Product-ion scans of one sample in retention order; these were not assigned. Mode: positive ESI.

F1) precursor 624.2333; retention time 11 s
```
393.9686[21]
477.9890[35]
540.0056[100]
558.0171[30]
622.0283[999]
```

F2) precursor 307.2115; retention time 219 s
```
70.0659[76]
110.0710[47]
121.0139[65]
129.0980[60]
137.0089[113]
153.0033[263]
155.0192[287]
157.0195[51]
171.0138[999]
172.0162[105]
173.0102[56]
191.0225[47]
223.1186[72]
239.1110[66]
```

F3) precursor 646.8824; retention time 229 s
```
147.0768[188]
148.0805[47]
173.1315[47]
201.1269[43]
226.1564[101]
227.1021[59]
244.1297[999]
245.1303[125]
305.1842[47]
325.2227[50]
398.1970[48]
438.2990[76]
634.4286[66]
644.0133[52]
```

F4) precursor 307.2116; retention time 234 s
```
121.0132[102]
137.0071[158]
139.0226[47]
153.0037[273]
155.0187[371]
156.0206[34]
156.9984[66]
158.0517[38]
171.0143[999]
172.0145[116]
173.0128[80]
189.0286[41]
223.1159[76]
239.1115[46]
```

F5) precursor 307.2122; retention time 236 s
```
121.0144[53]
137.0072[170]
139.0235[65]
153.0033[230]
154.0029[41]
155.0172[388]
156.0179[50]
157.0005[97]
171.0137[999]
172.0139[121]
173.0109[85]
189.0216[37]
223.1160[77]
239.1104[35]
```

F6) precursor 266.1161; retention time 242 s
```
116.0043[76]
122.9857[62]
124.0026[67]
138.9812[74]
140.9963[67]
156.9921[312]
158.0498[52]
158.9874[67]
159.0066[129]
173.0036[199]
175.0005[999]
175.9992[60]
193.0120[516]
243.0981[117]
```

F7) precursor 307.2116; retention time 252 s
```
121.0129[70]
137.0077[205]
139.0235[38]
153.0019[204]
154.0004[33]
155.0186[360]
156.0167[50]
156.9976[44]
171.0134[999]
172.0147[126]
173.0102[53]
189.0223[33]
223.1181[103]
239.1109[65]
```

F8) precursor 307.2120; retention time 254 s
```
118.9976[28]
121.0135[67]
137.0074[181]
139.0236[51]
140.0227[30]
153.0020[209]
155.0195[334]
156.0182[48]
156.9973[60]
171.0139[999]
172.0148[110]
173.0131[59]
223.1185[63]
239.1144[51]
```

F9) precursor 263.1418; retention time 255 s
```
116.0045[434]
124.0027[447]
125.0085[341]
133.0078[455]
152.9878[134]
156.9920[328]
158.0510[255]
159.0066[158]
167.0575[141]
173.0026[199]
175.0017[999]
186.9941[204]
193.0124[559]
255.0945[120]
```

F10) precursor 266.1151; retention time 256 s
```
116.0032[67]
122.9862[63]
124.0006[80]
125.0105[99]
134.0061[80]
138.9784[142]
154.9951[77]
156.9911[411]
159.0047[132]
173.0030[169]
175.0008[999]
177.0077[98]
193.0119[476]
243.0990[137]
```

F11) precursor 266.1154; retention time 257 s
```
116.0038[52]
138.9801[86]
138.9999[79]
142.9745[47]
156.9902[320]
159.0069[102]
160.9842[49]
173.0055[221]
175.0010[999]
176.0027[65]
176.9872[52]
177.0150[48]
193.0112[580]
243.0997[92]
```

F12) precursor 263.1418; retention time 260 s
```
116.0048[335]
124.0022[409]
125.0101[470]
133.0075[490]
152.9895[123]
156.9910[338]
158.0505[315]
159.0057[166]
171.0017[136]
173.0050[290]
175.0001[999]
193.0124[627]
200.0984[181]
255.0916[119]
```

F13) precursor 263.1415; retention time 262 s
```
116.0058[228]
122.9895[107]
124.0016[417]
125.0092[447]
133.0067[266]
134.9803[105]
152.9922[105]
156.9915[323]
157.0085[222]
158.0500[254]
173.0038[324]
175.0002[999]
186.9919[111]
193.0128[445]
```

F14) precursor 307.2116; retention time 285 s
```
121.0134[67]
137.0082[198]
139.0226[69]
153.0029[250]
154.0048[39]
155.0189[379]
156.0186[43]
156.9974[54]
171.0139[999]
172.0135[141]
173.0122[75]
189.0240[33]
223.1182[77]
239.1136[60]
```

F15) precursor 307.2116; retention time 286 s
```
121.0138[89]
137.0085[174]
139.0247[52]
153.0032[299]
154.0008[29]
155.0186[376]
156.0192[51]
156.9991[64]
171.0137[999]
172.0131[119]
173.0120[53]
189.0249[30]
223.1178[97]
239.1138[53]
```

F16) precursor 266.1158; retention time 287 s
```
104.9753[54]
116.0068[54]
124.0028[77]
124.9993[76]
138.9786[113]
156.9898[266]
158.0504[67]
159.0056[139]
173.0051[247]
175.0005[999]
175.9994[60]
176.9991[59]
193.0121[537]
243.0991[136]
```

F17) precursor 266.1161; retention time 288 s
```
124.0025[77]
125.0069[126]
133.0078[58]
138.9806[82]
140.9929[71]
156.9918[333]
159.0045[159]
160.9861[111]
173.0045[275]
175.0006[999]
176.0021[135]
177.0012[80]
193.0103[561]
243.1010[132]
```

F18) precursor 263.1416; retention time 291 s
```
116.0063[464]
122.9851[162]
124.0027[686]
125.0102[715]
133.0072[705]
156.9913[498]
158.0522[340]
159.0063[192]
167.0577[229]
168.9856[195]
173.0040[220]
175.0002[999]
193.0126[544]
200.0966[208]
```

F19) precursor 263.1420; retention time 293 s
```
116.0052[545]
124.0022[652]
125.0094[499]
133.0075[465]
154.9945[139]
156.9918[473]
158.0518[225]
159.0062[189]
171.0091[177]
173.0043[257]
175.0009[999]
193.0112[559]
200.0996[209]
243.1014[217]
```

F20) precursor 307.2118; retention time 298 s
```
121.0131[97]
137.0079[205]
139.0237[52]
153.0031[322]
154.0039[43]
155.0185[393]
156.0201[50]
156.9974[48]
171.0134[999]
172.0134[135]
173.0111[56]
189.0242[33]
223.1185[75]
239.1115[58]
```

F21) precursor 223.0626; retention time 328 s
```
169.0353[192]
176.9817[283]
190.9977[182]
194.9913[164]
196.9725[184]
207.0250[171]
209.0126[999]
210.0093[229]
```

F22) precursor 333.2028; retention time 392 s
```
105.0340[303]
149.0603[999]
150.0620[182]
151.0638[56]
333.2047[110]
```

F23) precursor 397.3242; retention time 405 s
```
321.3289[41]
379.3145[999]
380.3155[340]
381.3076[60]
397.3255[248]
```

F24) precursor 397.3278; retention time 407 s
```
184.0739[46]
321.3270[67]
379.3142[999]
380.3182[295]
381.3148[52]
397.3225[171]
```

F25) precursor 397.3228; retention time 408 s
```
240.1615[39]
379.3127[999]
380.3204[292]
381.3177[86]
397.3223[192]
```

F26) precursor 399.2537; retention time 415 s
```
168.0708[54]
321.3307[46]
379.3153[999]
380.3188[388]
381.3144[97]
397.3179[107]
```

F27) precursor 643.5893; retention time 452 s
```
121.0138[62]
137.0079[224]
139.0215[47]
153.0007[112]
155.0184[333]
171.0132[999]
172.0136[112]
173.0068[52]
184.0717[104]
189.0262[58]
391.3054[506]
392.3101[152]
393.3065[56]
643.5862[262]
```

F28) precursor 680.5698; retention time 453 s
```
184.0732[311]
337.2341[105]
350.2739[118]
350.7809[185]
353.2839[317]
359.2827[699]
359.7831[305]
360.7819[88]
367.2638[126]
368.2883[999]
368.7873[727]
369.2869[295]
369.7891[85]
515.4252[89]
```

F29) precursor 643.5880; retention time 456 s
```
137.0080[172]
153.0041[164]
155.0186[288]
156.0211[59]
171.0139[999]
172.0149[94]
173.0143[96]
184.0719[139]
391.3078[617]
392.3069[292]
393.3116[52]
407.3048[80]
640.4176[77]
643.5880[253]
```

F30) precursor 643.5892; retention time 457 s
```
137.0089[117]
153.0032[214]
155.0199[288]
171.0139[999]
172.0154[107]
173.0107[110]
184.0740[154]
391.3058[566]
392.3078[164]
393.3074[74]
407.3019[78]
640.4108[106]
641.4108[59]
643.5858[288]
```

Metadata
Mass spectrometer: maXis
Study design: Untargeted metabolomics of a wide range of commercial cheeses from the Global FoodOmics project, extracted with ethanol. The design compares cheese types and styles, with blanks and standards as controls.
Run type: blank
Method: C18 RP-UHPLC, positive, maXis Impact
Dataset: GFOP - Food - Plate7 cheese
Keywords: Global FoodOmics Food cheese untargeted
